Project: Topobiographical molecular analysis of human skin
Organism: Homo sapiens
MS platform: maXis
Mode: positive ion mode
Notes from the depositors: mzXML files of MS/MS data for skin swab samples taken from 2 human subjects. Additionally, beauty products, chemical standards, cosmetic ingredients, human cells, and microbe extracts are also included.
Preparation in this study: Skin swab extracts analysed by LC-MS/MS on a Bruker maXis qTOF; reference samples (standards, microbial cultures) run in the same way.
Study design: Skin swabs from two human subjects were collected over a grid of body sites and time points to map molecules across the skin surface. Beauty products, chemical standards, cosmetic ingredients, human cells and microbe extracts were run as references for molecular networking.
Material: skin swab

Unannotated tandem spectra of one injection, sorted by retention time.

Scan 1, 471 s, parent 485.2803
483.3711 100
171.1007 42
406.3929 32
142.9385 26
195.1227 19
239.2393 19
407.3878 19
482.3642 18
385.3206 16
227.1265 15
405.3598 15
121.0643 12
483.3097 12
465.2698 11
130.9195 11
209.1609 11
261.2218 11
298.8353 11

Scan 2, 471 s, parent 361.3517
163.0760 100
105.0334 29
151.0956 25
133.0855 19
106.0378 14
249.2607 8
247.1026 7
285.2761 7
342.3218 7
211.2478 7
341.3056 7
95.0837 6
109.0990 6
202.1304 6

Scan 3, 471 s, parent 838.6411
485.2536 100
834.6425 88
329.2332 45
835.6422 42
523.3530 38
365.1421 36
486.2522 36
161.0907 33
271.1864 32
836.6561 30
174.9078 29
397.2641 29
400.2894 29
437.3091 29
529.3538 29
682.4821 29
207.0528 27
272.1990 27

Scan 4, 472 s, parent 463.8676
383.3131 100
384.3170 28
173.1538 27
455.8300 21
455.3276 18
452.8515 16
115.1114 12
453.3538 11
456.3286 10
214.1557 9
272.1979 8
243.1758 8
301.2146 6
117.0910 6
231.1959 6
453.8510 6
185.1344 5
241.1970 5

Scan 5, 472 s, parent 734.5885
173.1533 100
231.1950 69
289.2375 27
291.2167 25
233.1738 24
175.1328 23
174.1540 17
115.1101 16
117.0900 14
319.2508 13
697.5042 11
523.3835 11
619.9536 11
405.3111 10
116.1145 9
218.1870 9
338.1070 9
365.1294 9

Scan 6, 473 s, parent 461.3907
383.3132 100
455.3287 58
361.3326 38
362.3344 36
452.8491 33
173.1529 28
214.1539 27
455.8282 23
115.1113 19
379.3626 18
453.3505 15
363.3316 14
378.3552 13
453.8420 12
298.7389 12
384.3177 12
243.1777 11
272.1995 10

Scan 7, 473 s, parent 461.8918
383.3131 100
455.3271 50
452.8508 30
384.3190 24
173.1523 23
453.3548 17
455.8285 16
115.1103 15
214.1553 14
117.0891 13
379.3580 13
362.3355 12
378.3565 11
243.1767 11
175.1302 8
272.1961 8
185.1359 8
361.3293 7

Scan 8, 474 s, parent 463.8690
383.3125 100
455.3286 81
173.1536 66
455.8307 66
384.3178 40
214.1561 38
453.3510 27
452.8469 26
115.1120 20
456.3320 19
272.1967 16
289.2436 16
243.1788 15
461.3668 15
231.1946 14
185.1370 14
272.7012 13
385.3142 12

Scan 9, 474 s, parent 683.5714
177.1130 100
133.0857 55
313.3097 36
357.3355 35
221.1406 30
309.1931 29
459.2773 28
265.1627 26
314.3127 22
445.3878 19
155.1755 17
327.2017 17
358.3403 17
353.2153 16
269.2764 15
225.2598 13
131.0716 13
161.1167 13

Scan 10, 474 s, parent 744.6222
173.1528 100
214.1550 57
233.1748 53
115.1109 53
231.1949 49
727.5527 42
117.0903 31
728.5585 30
289.2386 26
347.2796 24
272.1957 22
405.3217 21
269.7191 21
327.7611 20
291.2168 18
175.1327 18
270.2206 17
290.2379 16

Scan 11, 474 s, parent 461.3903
383.3120 100
455.3247 60
452.8539 50
361.3319 29
173.1528 26
362.3314 24
455.8291 24
378.3593 23
384.3190 21
214.1554 16
379.3620 14
453.3522 13
185.1318 12
174.1575 12
298.7401 11
115.1100 11
231.1978 11
405.3187 10

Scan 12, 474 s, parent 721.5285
111.0786 100
719.5264 96
307.2764 82
105.0313 79
154.0902 71
199.1395 71
219.0628 71
231.1940 71
414.2026 71
175.1365 68
204.9952 68
328.7661 68
485.2512 50

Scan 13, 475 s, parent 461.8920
383.3131 100
455.3254 59
173.1531 42
455.8301 31
214.1579 21
452.8540 19
362.3302 17
115.1100 16
243.1769 15
233.1765 15
272.1965 15
456.3252 14
241.1970 13
453.3513 13
384.3157 12
298.7386 11
231.1960 10
330.2463 10

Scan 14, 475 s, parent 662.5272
145.1226 100
217.1800 27
289.2372 23
659.5390 22
361.2920 12
658.5366 12
642.5131 9
177.1143 6
660.5270 6
433.3528 6
649.5195 6
577.4653 5

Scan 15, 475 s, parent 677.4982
365.1336 100
675.5087 43
337.1024 25
366.1392 21
561.4122 16
399.8238 14
130.0495 13
280.2379 13
175.1286 12
127.9900 12
265.2634 12
329.1880 12
543.3389 12
598.5022 12
654.4531 12
674.6180 11
338.1119 10
673.4986 10

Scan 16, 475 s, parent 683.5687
177.1124 100
313.3128 100
639.5025 85
161.1175 77
366.1352 67
133.0877 60
459.2843 50
357.3359 48
679.4529 45
680.5484 43
353.2135 42
311.1886 40
375.3519 40
463.3887 40
135.0831 38
338.1113 38
484.8507 37
117.0920 35

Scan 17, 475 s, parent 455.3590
361.3316 100
378.3578 47
173.1537 45
452.8560 33
347.2843 33
453.2964 30
176.1430 27
233.1670 26
272.1973 26
175.1301 23
214.1551 22
444.8287 20
211.2419 18
298.7538 17
327.0811 17
383.2041 16
428.3169 16
439.3465 16

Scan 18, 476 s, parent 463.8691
383.3141 100
173.1517 32
455.3310 31
243.1738 27
453.8436 27
384.3158 24
214.1584 23
115.1116 22
445.3593 21
452.8512 19
117.0882 16
193.1451 14
455.8311 13
461.3752 13
174.1505 13
187.1521 12
231.1971 12
456.8340 12

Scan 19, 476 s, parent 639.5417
177.1114 100
415.2535 71
357.3345 60
313.3093 46
559.4152 46
133.0855 39
221.1386 36
265.1630 35
314.3108 35
595.4814 33
515.3987 25
507.4201 25
358.3364 23
117.0897 22
397.2388 22
416.2537 21
161.1170 20
127.1503 19

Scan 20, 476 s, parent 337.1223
163.0267 100
108.9225 96
273.9203 91
113.1310 83
299.1410 83

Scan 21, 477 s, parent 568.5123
551.4507 100
552.4538 36
133.0872 16
313.3132 16
357.3333 16
327.2004 13
328.2085 13
177.1121 10
529.2758 10
553.4545 8
463.4001 8
225.2608 8
427.3431 8
309.1929 7
419.3783 7
221.1353 6
311.2973 6
266.1755 6

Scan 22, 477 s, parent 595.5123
371.2280 100
133.0850 94
177.1126 86
313.3098 46
221.1372 39
515.3912 37
357.3349 37
265.1668 36
269.2841 26
507.4240 22
178.1141 22
314.3136 21
372.2287 20
117.0917 18
283.1785 18
551.4487 17
327.1986 17
309.1962 16

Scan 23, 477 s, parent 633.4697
631.4779 100
555.4631 31
554.4629 27
101.0705 26
163.1410 26
99.0745 25
223.0890 25
284.2627 25
433.9891 24
585.3621 24
221.1393 23
473.4272 23
225.9578 22
425.3390 20
455.3819 20
619.4730 20
547.0248 19
546.2326 14

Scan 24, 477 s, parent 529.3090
450.4160 100
142.9405 60
451.4215 34
239.1467 26
405.3479 26
527.2674 24
133.0866 20
509.4292 20
313.2859 20
405.3055 20
150.0499 18
231.1244 18
147.1176 17
149.0118 17
144.9433 16
497.3722 16
523.2713 16
137.0590 16

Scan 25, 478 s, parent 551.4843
427.3388 100
177.1117 78
327.2005 75
133.0851 64
313.3079 60
428.3465 35
357.3359 32
471.3620 31
221.1385 30
117.0877 28
269.2857 27
507.2940 27
309.1889 26
472.3666 24
131.0673 23
151.0962 20
283.1736 17
178.1153 17

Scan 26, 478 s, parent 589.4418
587.4454 100
510.4363 38
283.1781 29
396.2581 23
181.1574 21
174.1434 20
494.4160 20
233.0811 19
109.0658 18
453.1659 18
465.4112 18
145.1253 18
169.0003 18
177.0043 18
312.1223 18
338.8020 18
131.1037 17
371.0504 17

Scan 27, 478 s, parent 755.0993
752.0751 100
752.5764 61
751.5736 58
753.0804 25
173.1538 16
117.0913 12
753.5795 8
231.1949 8
743.5600 6
115.1120 4
743.0555 3
233.1750 3
753.5181 3
744.0610 3
116.1160 2
175.1312 2
289.2370 2
241.1992 2

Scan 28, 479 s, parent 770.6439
529.2786 100
753.5701 88
768.0553 67
209.0314 42
769.0587 40
177.1102 38
253.0383 38
297.1878 38
405.3569 38
768.1030 38
166.9827 37
173.1493 37
233.1783 35
351.2355 35
399.2795 35
494.2867 35
705.1514 35
754.5779 35

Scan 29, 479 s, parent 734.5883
173.1530 100
231.1942 52
117.0909 40
233.1746 33
289.2351 32
349.2571 29
174.1553 24
523.3798 23
115.1122 21
232.2003 20
175.1331 18
347.2733 17
405.3192 16
425.3094 15
731.5264 15
289.2033 14
716.5107 14
101.0959 13

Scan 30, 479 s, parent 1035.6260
529.2818 100
530.2796 30
427.3377 18
428.3459 13
531.2809 11
529.4194 9
552.3576 7
507.2988 7
234.9912 6
95.0507 6
463.3076 6
884.1953 6
431.3219 5
444.3133 5
444.4013 5
488.1794 5
1033.8733 5
508.2910 5

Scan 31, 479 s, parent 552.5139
507.4256 100
327.2012 64
133.0853 61
427.3397 53
508.4300 41
313.3098 36
177.1133 34
283.1757 28
428.3424 24
471.3674 18
269.2823 18
221.1344 18
507.2927 15
225.2621 14
358.3381 13
139.1431 12
429.3422 12
508.3030 11

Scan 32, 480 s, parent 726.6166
709.5431 100
710.5485 74
308.2496 52
243.1742 50
724.5561 50
117.0920 40
133.0881 40
722.5635 40
95.0875 36
233.1659 34
411.2341 34
709.4871 34
177.1101 33
337.1109 33
711.5486 33
717.0215 33
603.4285 22
724.4871 22

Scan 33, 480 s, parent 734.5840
173.1534 100
231.1949 90
175.1310 32
117.0899 30
115.1131 27
233.1758 24
732.5298 23
731.5283 23
289.2387 22
249.2040 19
291.2166 16
174.1595 14
347.2784 14
407.3006 13
349.2568 12
115.0742 11
232.1946 11
348.2876 10

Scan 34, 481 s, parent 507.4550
427.3405 100
463.3983 26
428.3428 25
133.0860 21
283.1755 20
177.1131 12
313.3086 7
464.4041 6
239.1495 6
429.3452 5
405.3568 4
221.1368 3
225.2528 3
178.1137 3
284.1790 3
195.1213 3
357.3354 3
125.1355 3

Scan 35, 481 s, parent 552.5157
507.4268 100
427.3400 59
428.3459 35
508.4353 34
300.2598 33
507.3033 32
313.3072 31
283.1720 28
509.4318 28
471.3709 24
463.4142 23
327.1948 21
498.3484 21
177.1061 20
134.1121 19
222.1399 18
293.1777 18
472.8178 18

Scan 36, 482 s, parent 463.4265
133.0859 100
239.1485 95
419.3729 49
177.1123 41
195.1216 23
313.3111 15
240.1529 15
225.2581 12
420.3771 12
357.3341 10
169.1944 9
151.0956 9
141.1634 8
134.0900 7
269.2812 7
127.1476 7
221.1392 6
111.1181 5

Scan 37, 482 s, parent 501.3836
405.3566 100
406.3612 37
195.1266 9
422.3787 8
423.4014 6
407.3645 6
133.0863 5
182.1328 4
137.1126 4
141.1626 4
173.1479 4
499.3955 4
243.1743 4
299.2928 4
119.0927 3
251.1602 3
343.3300 3
97.0009 3

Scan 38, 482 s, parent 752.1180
173.1538 100
115.1115 61
117.0914 47
233.1726 36
231.1956 34
175.1325 29
743.5644 27
743.0606 26
744.0583 22
174.1569 14
115.0759 13
749.4039 13
289.2365 13
349.2508 10
298.7365 9
347.2785 9
745.5408 9
529.2758 9

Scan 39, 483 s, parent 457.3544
163.1461 100
398.3286 100
136.1133 97
455.1920 97
455.3756 91
112.0887 88
397.3289 78
107.0857 75
262.1897 75
416.2323 69
431.2887 69
141.1152 66
149.1307 66
151.0965 66
177.1630 66
285.2087 66
361.2430 66
414.9637 66

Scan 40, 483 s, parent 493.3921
481.8720 100
484.3498 66
484.8493 47
482.3758 39
485.3527 30
173.1545 26
272.1946 21
243.1755 17
490.3864 16
231.1964 16
214.1529 15
233.1724 15
491.3878 14
482.8749 13
115.1113 13
490.8842 12
301.2170 11
463.3599 10

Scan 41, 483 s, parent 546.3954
449.3848 100
466.4102 45
450.3858 27
239.1484 19
467.4158 13
451.3922 10
543.4228 7
343.3234 6
240.1497 6
471.3629 6
449.3267 5
151.1478 5
144.1425 5
155.0988 5
411.3509 5
544.4258 5
468.4075 5
176.0850 4

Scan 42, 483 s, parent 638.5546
621.4948 100
559.4180 95
622.4971 37
555.4690 34
587.2617 26
560.4146 24
279.2004 20
573.2985 19
112.0887 19
141.1081 19
172.1212 19
177.1154 19
635.9551 19
214.1501 18
265.1627 18
267.2066 18
339.3272 18
383.3491 18

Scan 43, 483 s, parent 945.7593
573.3049 100
173.1533 62
471.3664 38
574.3073 33
231.1953 28
472.3693 17
291.2142 12
115.1115 10
347.2790 10
290.2375 10
405.3167 10
575.3051 9
117.0913 8
175.1308 8
397.3298 7
289.2361 7
233.1761 6
159.1333 5

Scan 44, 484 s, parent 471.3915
117.0917 100
175.1329 99
173.1546 57
291.2175 42
173.1164 30
176.1309 26
115.0751 25
309.2312 25
158.1267 19
252.1882 18
375.3520 18
137.0892 17
137.1055 17
183.1134 17
167.0674 16
408.3524 16
145.1181 15
155.1062 15

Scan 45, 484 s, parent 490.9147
481.8704 100
484.3492 72
173.1529 59
482.3738 58
484.8495 35
231.1938 28
482.8725 25
214.1545 23
243.1752 22
269.7196 21
117.0906 21
115.1121 19
485.3504 14
233.1747 13
298.7406 13
174.1565 11
270.2186 11
289.2350 10

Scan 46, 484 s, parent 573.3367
494.4421 100
142.9361 40
495.4457 35
449.3835 33
469.3501 24
121.1036 22
225.0532 21
115.1126 17
535.1581 17
571.4007 17
556.4301 16
125.9313 14
141.1176 14
381.2956 14
517.4843 14
141.9312 14
176.9805 14
243.1245 14

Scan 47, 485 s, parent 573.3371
494.4401 100
142.9383 30
495.4399 26
470.3531 23
450.3786 18
493.4341 18
493.3996 16
493.3405 15
283.1751 15
225.0474 14
553.4610 14
469.3509 12
539.5181 12
261.1254 12
344.2877 12
570.2847 12
295.2272 11
491.3474 11

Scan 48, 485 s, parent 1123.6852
573.3040 100
574.3077 19
575.3059 16
472.3632 8
471.3646 7
454.3571 3
576.3101 3
473.3718 3
1121.5293 2

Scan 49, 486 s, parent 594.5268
471.3665 100
515.3921 34
472.3660 22
577.4662 17
473.3776 11
511.4329 11
578.4769 10
261.1125 10
494.4194 9
470.3353 8
516.3969 8
592.2757 8
481.2592 8
183.1108 7
133.0826 6
551.8531 6
592.4354 6
350.1819 6

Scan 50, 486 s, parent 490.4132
481.8720 100
173.1541 55
482.3731 55
484.3486 54
231.1963 29
115.1115 28
484.8489 26
482.8746 20
243.1763 18
269.7204 17
298.7390 16
214.1553 15
117.0914 14
301.2182 14
233.1760 13
272.1954 12
485.3524 10
175.1331 9

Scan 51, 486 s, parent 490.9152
481.8720 100
484.3492 79
482.3727 62
173.1534 47
484.8493 39
231.1948 27
272.1987 24
243.1763 23
115.1121 22
214.1551 20
482.8732 18
269.7192 17
485.3495 17
117.0904 14
233.1764 13
298.7395 10
330.2398 10
483.3717 9

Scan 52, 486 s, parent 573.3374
494.4420 100
495.4409 27
193.0400 19
362.9039 16
493.4071 15
449.3849 14
142.9394 14
425.3286 14
469.3499 14
405.2928 13
494.3663 12
161.1335 11
415.2596 11
125.9314 11
337.1040 11
409.3213 11
555.4130 11
151.0355 10

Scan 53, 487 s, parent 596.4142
515.3920 100
471.3655 72
516.3952 38
472.3728 24
517.3971 12
555.4598 7
204.0002 7
550.4015 7
109.0637 7
199.1312 7
221.1424 7
103.0751 6
117.0899 6
133.0803 6
233.1725 6
353.2654 6
449.3986 6
511.3969 6

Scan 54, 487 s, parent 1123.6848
573.3041 100
574.3106 16
575.3063 12
453.3586 9
617.3353 7
471.3670 6
1023.6920 4
472.3560 4
573.3987 4
1121.5280 4
270.9702 3
473.3755 3
366.1380 3
572.4136 3
733.2109 3
256.1376 3
353.1720 3
576.2912 3

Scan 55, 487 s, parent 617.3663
497.3802 100
494.4347 79
142.9372 78
538.4705 78
239.0896 43
513.3743 42
309.1299 38
537.3684 38
109.0948 34
514.3885 32
175.1287 30
195.0645 30
354.1590 30
493.3439 30
115.1104 27
167.1728 27
283.1061 27
401.3201 27

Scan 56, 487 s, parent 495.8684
492.8624 100
493.3629 64
484.3493 53
484.8520 49
173.1550 35
485.3491 31
214.1545 29
243.1772 24
115.1105 22
493.8662 20
272.2010 19
485.8560 19
185.1344 13
174.1561 11
117.0905 11
302.2144 11
301.2174 10
231.1965 9

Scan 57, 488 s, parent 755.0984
752.0760 100
751.5736 65
752.5766 54
173.1534 16
753.0767 16
115.1111 10
753.5792 7
117.0909 6
231.1942 5
743.5562 4
233.1742 4
744.0632 3
269.7191 3
174.1530 3
743.0591 2
270.2176 2
298.7405 2

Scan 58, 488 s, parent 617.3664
538.4689 100
497.3827 51
142.9384 50
239.0842 36
539.4707 32
317.2427 31
513.3760 30
195.0553 22
498.3853 20
494.4392 18
243.1216 16
537.4337 14
193.0437 14
537.3657 14
449.3139 13
309.1413 12
146.0729 12
175.1366 12

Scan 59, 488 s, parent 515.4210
313.2050 100
512.3956 85
513.3591 65
286.1800 63
161.9750 57
178.1197 54
117.1350 52
178.0915 52
175.1313 48
179.1241 48
339.2211 48
201.1478 46
117.0898 43
123.0388 43
175.0997 43
95.0488 41
103.0731 41
233.1115 41

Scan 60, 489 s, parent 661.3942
541.4113 100
538.4622 49
618.9240 39
542.4144 35
265.0952 31
539.4741 28
240.0961 22
557.4092 21
516.3970 20
621.9066 20
101.0625 19
242.1069 19
351.2466 19
129.0607 18
151.0379 18
155.1756 18
217.1017 18
381.3073 18

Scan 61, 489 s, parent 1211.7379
617.3298 100
618.3333 24
619.3342 7
516.3795 4
620.3335 4
497.3814 3
573.3278 3
515.3936 2
165.0997 2

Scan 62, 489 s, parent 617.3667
538.4672 100
539.4709 39
497.3856 25
537.4410 18
513.3791 15
142.9375 14
538.3709 10
195.0624 10
361.2716 8
546.3652 8
493.3454 8
287.1444 7
362.2783 7
239.0856 7
133.0836 7
493.3986 7
514.3771 7
537.3698 7

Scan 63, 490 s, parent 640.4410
515.3907 100
559.4186 84
560.4244 32
516.3940 12
595.4377 8
517.3956 8
594.4376 7
561.4171 7
585.9159 7
205.1235 5
243.1371 5
594.9197 5
311.2967 5
638.5875 5
105.0668 4
357.7677 4
586.4244 4
638.4249 4

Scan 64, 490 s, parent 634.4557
554.4625 100
555.4658 46
537.4349 34
559.4180 22
556.4774 9
133.0867 8
538.4437 8
175.1388 6
327.1996 6
557.4651 6
141.1133 6
539.4483 5
632.4231 5
631.2929 5
112.0826 4
327.6895 4
585.8970 4
283.1747 3

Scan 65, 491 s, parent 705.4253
585.4326 100
586.4428 65
365.1338 55
541.4041 25
603.4448 25
239.0839 23
141.1343 20
587.4460 20
625.4238 20
583.5220 19
617.3322 19
184.1131 18
191.0647 18
334.1852 18
537.3807 17
309.1237 17
605.4395 17
673.4080 17

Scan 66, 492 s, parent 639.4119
559.4187 100
560.4214 36
561.4243 10
515.3925 9
556.4688 6
594.4303 2
623.5082 2
555.4709 2
516.3961 2

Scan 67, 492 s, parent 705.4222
585.4343 100
586.4372 35
582.4891 31
365.1375 29
142.9390 20
243.1199 15
581.3962 15
239.0847 15
617.3346 12
625.4241 11
353.1495 11
604.4437 11
515.3864 10
601.4373 10
195.0555 10
618.3300 10
541.4017 9
626.5269 9

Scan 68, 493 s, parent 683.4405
603.4447 100
559.4189 40
604.4455 34
560.4200 12
605.4509 11
599.4951 7
600.4958 6
583.4961 5
582.4955 4
598.4935 4
606.4545 3
366.1387 2
584.4960 2

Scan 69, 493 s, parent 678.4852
598.4882 100
603.4444 45
599.4897 37
582.4905 23
581.4600 20
365.1369 9
600.4970 8
583.5023 8
337.1040 6
584.4924 4
676.4614 4
133.0858 4
366.1313 3
601.4892 3
537.4427 3
371.2297 3
632.9306 3
676.3793 3

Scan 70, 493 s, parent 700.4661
603.4447 100
604.4478 30
585.4324 10
605.4459 7
619.4174 6
559.4192 5
560.4210 4
606.4439 4
575.3857 3
620.4207 3
621.4228 3
142.9407 2

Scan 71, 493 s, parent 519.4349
510.8936 100
511.3946 46
513.3660 29
173.1535 21
511.8936 20
513.8655 19
231.1964 16
117.0902 13
301.2135 13
243.1777 12
178.0948 12
115.1112 10
441.3565 9
517.4086 9
516.4110 9
272.1956 8
269.7214 8
270.2190 8

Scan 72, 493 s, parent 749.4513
173.1539 100
231.1949 37
269.7176 33
298.7395 27
115.1118 27
743.0612 24
233.1752 24
629.4581 23
743.5590 20
214.1555 20
648.4675 16
175.1315 15
270.2240 14
243.1770 14
117.0907 14
405.3210 13
347.2798 13
463.3614 12

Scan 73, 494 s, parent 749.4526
173.1530 100
629.4603 74
231.1954 54
233.1743 45
269.7200 43
115.1111 36
298.7386 31
347.2781 27
117.0905 27
630.4614 26
743.0596 22
289.2372 22
299.2428 21
405.3234 20
648.4754 19
743.5547 18
327.7606 17
214.1549 17

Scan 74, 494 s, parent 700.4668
603.4434 100
604.4473 39
585.4336 17
619.4120 16
605.4525 6
620.4154 4
621.4195 3
239.0858 3
265.0995 3
